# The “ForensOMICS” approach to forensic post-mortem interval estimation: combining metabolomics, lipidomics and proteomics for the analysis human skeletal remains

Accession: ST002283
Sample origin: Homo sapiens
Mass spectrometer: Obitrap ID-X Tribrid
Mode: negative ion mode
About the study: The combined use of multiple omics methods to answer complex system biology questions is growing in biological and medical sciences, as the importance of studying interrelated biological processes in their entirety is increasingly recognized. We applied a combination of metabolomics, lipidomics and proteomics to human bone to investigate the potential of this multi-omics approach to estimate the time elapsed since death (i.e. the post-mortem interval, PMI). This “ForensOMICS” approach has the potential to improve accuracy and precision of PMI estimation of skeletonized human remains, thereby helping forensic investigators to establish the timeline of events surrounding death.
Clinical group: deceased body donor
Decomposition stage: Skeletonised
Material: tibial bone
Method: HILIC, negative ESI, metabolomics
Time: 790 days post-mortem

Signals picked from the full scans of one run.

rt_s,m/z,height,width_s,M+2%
160,846.130,3.4e4,7,-
160,625.150,2.9e4,29,-
160,762.477,2.8e4,4,-
160,551.145,2.7e4,7,-
160,724.124,2.7e4,5,-
160,552.365,2.5e4,5,-
161,376.260,2.9e4,8,-
161,800.141,2.9e4,7,-
161,572.850,2.9e4,29,-
161,748.144,8.4e4,8,43
161,734.153,3.6e4,5,-
161,552.147,2.6e4,6,-
161,685.340,2.5e4,6,-
161,730.826,2.3e4,8,-
162,824.142,4.5e4,6,-
162,845.130,4.4e4,7,-
162,832.943,3.4e4,6,-
162,799.140,2.9e4,8,-
162,644.848,2.7e4,9,-
162,591.460,1.0e5,9,-
162,724.809,2.6e4,14,-
162,383.144,2.5e4,15,-
162,847.129,2.5e4,6,-
162,664.521,2.5e4,11,-
163,922.129,5.3e4,6,48
163,431.315,4.3e4,17,-
163,875.138,3.4e4,5,65
163,878.949,3.1e4,9,-
163,826.142,2.9e4,5,-
163,610.474,2.7e4,11,-
163,553.329,2.6e4,9,-
163,635.358,2.6e4,5,-
163,797.123,2.5e4,5,-
163,697.487,2.4e4,9,-
163,624.866,2.3e4,11,-
163,921.129,5.6e4,5,-
163,825.143,2.4e4,6,-
164,595.491,6.7e4,16,-
164,718.852,2.6e4,7,-
165,587.302,4.2e4,5,-
165,477.302,2.4e4,9,-
166,528.164,2.4e4,23,-
166,521.080,9.4e4,5,29
166,403.322,9.1e4,4,-
166,484.952,4.9e4,17,-
166,1107.567,3.9e4,2,-
166,596.495,3.5e4,17,-
166,445.082,3.1e4,19,-
167,506.394,7.3e4,8,-
167,536.197,7.1e4,17,-
167,431.190,7.0e4,12,-
167,988.983,6.9e4,4,-
167,1010.582,6.7e4,2,-
167,561.377,6.6e4,7,-
167,777.622,6.3e4,4,-
167,395.242,5.9e4,4,-
167,741.449,5.7e4,4,-
167,773.485,5.3e4,12,-
167,468.342,5.2e4,4,-
167,392.255,4.4e4,8,-
167,1067.012,4.4e4,10,-
167,507.119,4.3e4,12,-
167,644.380,4.1e4,14,-
167,570.384,4.1e4,5,-
167,983.560,3.9e4,5,-
167,364.261,3.5e4,6,-
167,626.448,3.2e4,4,-
167,643.374,3.2e4,14,-
167,419.274,3.1e4,6,-
167,516.916,3.1e4,11,-
167,607.323,3.0e4,13,-
167,447.134,3.0e4,4,-
167,799.125,2.5e4,4,-
167,450.991,2.3e4,17,-
168,353.162,1.2e5,6,-
168,993.590,1.1e5,4,21
168,875.526,1.1e5,4,-
168,701.591,1.1e5,3,-
168,509.350,1.0e5,14,-
168,722.485,9.4e4,5,-
168,423.144,9.2e4,7,-
168,374.289,8.7e4,5,-
168,873.512,7.6e4,4,-
168,402.284,6.9e4,8,-
168,553.394,6.7e4,5,-
168,661.401,6.5e4,10,-
168,353.304,6.0e4,8,-
168,441.279,5.6e4,12,-
168,484.328,5.3e4,8,-
168,463.325,4.6e4,15,-
168,610.388,4.3e4,5,-
168,505.332,4.1e4,8,-
168,394.306,4.0e4,5,-
168,554.368,4.0e4,4,-
168,903.552,3.9e4,11,-
168,524.368,3.8e4,5,-
168,608.319,3.7e4,5,-
168,1113.016,3.5e4,4,-
168,533.289,3.5e4,7,-
168,519.369,3.4e4,8,-
168,589.150,3.4e4,7,-
168,718.363,3.3e4,13,-
168,516.313,3.3e4,5,-
168,453.924,3.3e4,15,-
168,455.278,3.2e4,5,-
168,428.299,3.1e4,8,-
168,370.257,2.9e4,7,-
168,530.932,2.7e4,17,-
168,447.907,2.4e4,10,-
168,440.283,1.3e5,6,-
168,1111.002,7.7e4,5,-
168,491.323,6.1e4,6,-
168,589.445,6.0e4,5,-
168,409.289,5.6e4,7,-
168,501.299,5.6e4,5,-
168,588.836,5.6e4,17,-
168,656.883,4.8e4,8,-
168,456.342,3.8e4,8,-
168,485.289,3.1e4,6,-
168,487.305,3.0e4,7,-
168,402.325,2.6e4,5,-
168,398.289,2.4e4,4,-
169,594.392,7.7e4,4,-
169,806.623,7.1e4,10,-
169,859.532,6.7e4,5,-
169,725.125,5.7e4,5,-
169,657.138,5.4e4,5,-
169,572.341,4.4e4,12,-
169,432.331,4.2e4,5,-
169,596.400,3.9e4,7,-
169,559.305,3.7e4,16,-
169,518.913,3.4e4,15,-
169,413.265,3.0e4,12,-
169,537.199,2.8e4,17,-
169,536.882,2.8e4,17,-
169,459.193,2.8e4,4,-
169,682.474,2.8e4,4,-
169,604.869,2.5e4,7,-
169,388.305,2.4e4,7,-
169,376.106,2.4e4,14,-
169,520.848,8.6e4,15,-
169,582.878,8.0e4,42,-
169,475.155,4.3e4,9,-
169,396.205,4.3e4,4,-
169,477.322,4.2e4,4,-
169,532.822,3.5e4,13,-
169,569.382,3.2e4,7,-
169,485.268,2.9e4,6,-
169,664.463,2.9e4,5,-
169,600.811,2.9e4,14,-
169,473.155,2.7e4,8,-
169,521.164,2.5e4,5,-
170,482.358,1.2e5,5,-
170,594.852,1.1e5,8,-
170,763.573,9.4e4,12,-
170,805.620,8.3e4,11,-
170,411.268,8.1e4,11,-
170,471.378,7.4e4,5,-
170,384.873,7.3e4,18,-
170,477.156,5.9e4,9,-
170,662.839,5.8e4,8,-
170,546.311,5.3e4,9,-
170,592.391,5.2e4,4,-
170,693.535,4.6e4,7,-
170,503.372,4.5e4,5,-
170,472.329,3.6e4,6,-
170,515.894,3.4e4,8,-
170,391.250,3.3e4,10,-
170,359.261,3.3e4,9,-
170,476.157,3.3e4,10,-
170,877.659,2.8e4,12,-
170,430.315,2.8e4,6,-
170,542.838,2.8e4,8,-
170,397.306,2.7e4,7,-
170,457.243,2.7e4,7,-
170,693.340,2.6e4,12,-
170,440.355,2.5e4,8,-
170,797.580,2.4e4,5,-
170,497.295,2.4e4,10,-
170,607.382,2.4e4,3,-
170,380.064,2.3e4,5,-
171,451.308,1.2e5,15,-
171,579.410,1.2e5,6,-
171,526.865,1.1e5,15,-
171,397.087,1.0e5,11,-
171,374.316,8.3e4,7,-
171,772.483,7.9e4,14,-
171,776.180,7.6e4,5,38
171,376.295,6.6e4,6,-
171,652.463,5.9e4,6,-
171,469.284,5.8e4,5,-
171,357.155,4.9e4,6,-
171,601.375,4.8e4,10,-
171,732.437,4.5e4,15,-
171,498.304,4.4e4,4,-
171,386.289,4.0e4,8,-
171,474.156,4.0e4,7,-
171,388.174,4.0e4,5,-
171,713.472,4.0e4,14,-
171,396.846,3.7e4,15,-
